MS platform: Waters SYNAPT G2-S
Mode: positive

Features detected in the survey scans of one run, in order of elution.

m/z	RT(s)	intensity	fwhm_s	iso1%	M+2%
363.069	37	9.1e2	5	-	-
218.102	37	9.0e2	7	-	-
276.119	37	8.6e2	5	-	-
236.058	37	8.5e2	5	-	-
219.097	37	7.0e2	6	-	-
288.119	37	6.9e2	5	-	-
306.117	37	6.2e2	9	-	-
275.123	37	5.5e2	7	-	-
176.091	37	5.2e2	5	-	-
130.123	38	6.1e3	4	-	-
172.060	38	5.7e3	4	-	-
217.155	38	5.5e3	5	-	-
101.060	38	5.0e3	4	-	-
268.946	38	4.6e3	7	-	-
313.052	38	3.9e3	5	-	-
252.972	38	3.7e3	8	-	-
133.061	38	3.6e3	3	-	-
261.144	38	3.2e3	4	-	-
343.063	38	2.7e3	4	-	-
1029.294	38	2.1e3	7	-	-
236.998	38	1.4e3	4	-	-
325.089	38	7.8e2	4	-	-
158.912	38	5.9e2	5	-	-
228.085	38	5.5e2	6	-	-
165.102	39	7.0e3	4	-	-
167.093	39	6.6e3	4	-	-
302.087	39	6.1e3	3	-	-
121.040	39	5.4e3	3	-	-
138.091	39	4.8e3	4	-	-
364.063	39	3.9e3	4	-	-
104.070	39	2.8e3	5	-	-
426.063	39	2.5e3	4	-	-
389.020	39	2.2e3	6	-	-
273.156	39	1.5e3	7	-	-
111.055	39	1.4e3	11	-	-
301.041	39	8.5e2	5	-	-
197.005	39	6.8e2	6	-	-
199.042	40	8.2e3	4	-	-
423.012	40	8.0e3	6	-	-
341.047	40	7.1e3	4	-	-
250.038	40	5.3e3	7	-	-
248.113	40	4.9e3	3	-	-
391.010	40	4.8e3	11	-	-
258.097	40	3.3e3	6	-	-
195.076	40	3.0e3	5	-	-
276.108	40	2.6e3	4	-	-
204.032	40	2.3e3	9	-	-
319.024	40	1.7e3	8	-	-
139.096	40	1.7e3	6	-	-
404.997	40	8.9e2	11	-	-
201.956	40	7.0e2	15	-	-
294.119	40	6.4e2	4	-	-
179.045	41	7.1e3	4	-	-
154.098	41	4.7e3	7	-	-
429.079	41	4.7e3	4	-	-
409.074	41	4.3e3	4	-	-
393.100	41	3.2e3	7	-	-
146.117	41	3.0e3	7	-	-
459.074	41	2.8e3	3	-	-
238.072	41	2.6e3	5	-	-
167.045	41	2.5e3	4	-	-
253.080	41	2.4e3	3	-	-
160.061	41	2.3e3	5	-	-
314.085	41	2.3e3	3	-	-
262.104	41	2.1e3	10	-	-
214.071	41	2.0e3	4	-	-
413.105	41	2.0e3	4	-	-
194.046	41	1.4e3	5	-	-
190.107	41	1.4e3	5	-	-
304.103	41	1.1e3	4	-	-
275.134	41	1.0e3	5	-	-
153.066	41	9.2e2	27	-	-
299.120	41	7.2e2	6	-	-
244.093	41	5.9e2	11	-	-
258.108	42	7.3e3	5	-	-
337.089	42	7.0e3	4	-	-
283.041	42	6.2e3	5	-	-
145.050	42	6.1e3	5	-	-
157.097	42	5.8e3	5	-	-
269.074	42	4.8e3	4	-	-
189.123	42	4.0e3	4	-	-
185.092	42	3.9e3	6	-	-
128.082	42	3.8e3	3	-	-
342.118	42	3.4e3	6	-	-
175.119	42	2.2e3	9	-	-
705.183	42	1.8e3	3	-	-
196.108	42	1.6e3	5	-	-
148.040	42	1.4e3	7	-	-
178.086	42	1.3e3	6	-	-
241.031	42	1.3e3	9	-	-
229.081	42	1.2e3	9	-	-
289.140	42	9.2e2	9	-	-
270.109	42	7.9e2	7	-	-
330.118	43	7.4e3	4	17	-
155.081	43	6.4e3	7	-	-
168.066	43	6.4e3	4	-	-
142.086	43	6.3e3	3	-	-
124.039	43	6.1e3	3	-	-
137.046	43	5.8e3	3	-	-
172.097	43	5.3e3	4	-	-
226.082	43	4.8e3	4	-	-
273.108	43	4.4e3	4	-	-
112.050	43	4.4e3	4	-	-
351.158	43	4.3e3	5	-	-
348.070	43	4.0e3	5	-	-
154.086	43	3.5e3	4	-	-
154.050	43	3.4e3	4	-	-
203.139	43	3.2e3	5	-	-
223.108	43	3.2e3	4	-	-
152.071	43	3.0e3	5	-	-
219.134	43	2.8e3	6	-	-
106.029	43	2.6e3	6	-	-
156.102	43	2.5e3	5	-	-
186.112	43	2.4e3	5	-	-
291.104	43	2.2e3	3	-	-
242.114	43	2.2e3	4	-	-
137.060	43	1.9e3	9	-	-
141.041	43	1.9e3	4	-	-
210.087	43	1.7e3	3	-	-
127.086	43	1.5e3	12	-	-
234.133	43	1.1e3	10	-	-
108.044	43	9.9e2	13	-	-
303.090	43	8.3e2	6	-	-
202.107	43	8.2e2	9	-	-
136.038	43	6.7e2	14	-	-
156.066	44	8.3e3	4	-	-
364.063	44	6.7e3	4	-	-
290.123	44	6.6e3	9	-	-
331.161	44	6.3e3	4	-	-
138.055	44	6.2e3	5	-	-
244.118	44	4.2e3	4	-	-
424.180	44	3.8e3	3	-	-
215.139	44	3.7e3	6	-	-
216.123	44	3.0e3	4	-	-
381.117	44	2.9e3	5	-	-
365.142	44	2.3e3	5	-	-
144.113	44	2.3e3	4	-	-
408.052	44	2.0e3	7	-	-
240.135	44	2.0e3	6	-	-
272.113	44	1.8e3	11	-	-
280.139	44	1.6e3	7	-	-
375.150	44	1.4e3	8	-	-
187.071	44	1.2e3	7	-	-
302.134	44	1.1e3	8	-	-
203.102	44	1.1e3	4	-	-
274.092	44	9.0e2	7	-	-
243.045	44	7.3e2	10	-	-
289.055	45	5.3e3	4	-	-
144.065	45	4.8e3	4	-	-
121.040	45	4.7e3	7	-	-
314.036	45	3.6e3	4	-	-
264.054	45	2.4e3	5	-	-
196.072	45	2.3e3	4	-	-
135.029	45	2.3e3	8	-	-
156.087	45	1.9e3	4	-	-
188.092	45	1.6e3	17	-	-
226.070	45	1.5e3	10	-	-
314.111	45	1.3e3	10	-	-
274.128	45	9.1e2	6	-	-
288.203	45	6.6e2	4	-	-
359.191	45	5.8e2	7	-	-
345.176	46	6.9e3	3	-	-
179.118	46	6.4e3	4	-	-
122.060	46	5.6e3	5	-	-
241.129	46	4.0e3	5	-	-
136.061	46	3.7e3	4	-	-
102.055	46	3.4e3	5	-	-
124.076	46	3.3e3	4	-	-
533.219	46	2.6e3	4	-	-
148.060	46	1.9e3	5	-	-
246.098	46	1.9e3	4	-	-
246.108	46	1.8e3	4	-	-
146.081	46	1.3e3	11	-	-
134.060	46	1.2e3	8	-	-
159.028	46	6.4e2	12	-	-
224.091	47	5.1e3	6	-	-
127.061	47	3.8e3	6	-	-
242.065	47	2.5e3	6	-	-
242.103	47	1.7e3	9	-	-
226.119	47	1.6e3	5	-	-
244.130	47	1.2e3	7	-	-
303.119	47	8.1e2	8	-	-
230.138	47	6.7e2	6	-	-
203.013	47	6.4e2	7	-	-
312.111	48	4.7e3	5	-	-
233.113	48	3.7e3	9	-	-
135.005	48	3.7e3	3	-	-
192.102	48	3.6e3	5	-	-
316.103	48	3.3e3	5	-	-
220.130	48	2.8e3	5	-	-
180.102	48	2.6e3	9	-	-
250.038	48	2.0e3	7	-	-
334.113	48	1.8e3	7	-	-
617.240	48	1.8e3	8	-	-
183.074	48	1.5e3	6	-	-
296.099	48	1.3e3	6	-	-
246.041	48	1.1e3	6	-	-
167.118	48	8.9e2	6	-	-
245.124	48	5.6e2	11	-	-
443.115	49	6.0e3	5	-	-
